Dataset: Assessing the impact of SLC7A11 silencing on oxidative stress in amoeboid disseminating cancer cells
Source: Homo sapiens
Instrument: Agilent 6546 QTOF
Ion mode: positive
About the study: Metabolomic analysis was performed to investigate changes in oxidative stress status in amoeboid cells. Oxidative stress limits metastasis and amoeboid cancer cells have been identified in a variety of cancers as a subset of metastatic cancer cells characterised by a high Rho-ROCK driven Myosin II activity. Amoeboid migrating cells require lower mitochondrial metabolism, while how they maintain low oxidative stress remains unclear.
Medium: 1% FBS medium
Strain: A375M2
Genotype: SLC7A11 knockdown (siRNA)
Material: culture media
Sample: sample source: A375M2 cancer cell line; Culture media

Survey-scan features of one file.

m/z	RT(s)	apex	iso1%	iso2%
165.062	571	1.3e4	-	-
146.059	571	1.3e4	-	-
957.271	571	1.2e4	-	-
905.251	571	1.2e4	-	-
951.056	571	1.2e4	29	-
108.055	571	9.9e3	-	-
105.044	571	9.6e3	-	-
797.894	571	8.8e3	87	-
118.064	571	7.9e3	-	-
121.064	571	7.8e3	-	-
593.211	571	7.8e3	-	-
162.090	571	7.4e3	-	-
684.344	571	6.9e3	-	-
798.388	571	6.6e3	-	-
374.123	571	6.5e3	-	-
615.194	571	5.9e3	-	-
776.097	572	1.8e4	52	-
957.070	572	1.2e4	-	-
696.532	572	1.1e4	-	-
957.471	572	1.1e4	-	-
797.726	572	1.0e4	117	-
106.064	572	9.7e3	-	-
684.054	572	8.7e3	-	-
957.673	572	8.5e3	-	-
279.132	572	7.9e3	-	-
1341.284	572	6.9e3	62	-
1196.330	572	6.8e3	-	-
1181.301	572	5.5e3	-	-
987.753	573	3.7e4	-	-
790.404	573	3.6e4	-	-
794.600	573	2.3e4	-	-
790.605	573	2.3e4	-	-
790.204	573	2.2e4	-	-
794.800	573	2.1e4	-	-
993.249	573	2.0e4	64	-
988.255	573	1.9e4	-	-
795.000	573	1.8e4	-	-
992.999	573	1.8e4	105	-
987.251	573	1.7e4	-	-
853.260	573	1.3e4	39	-
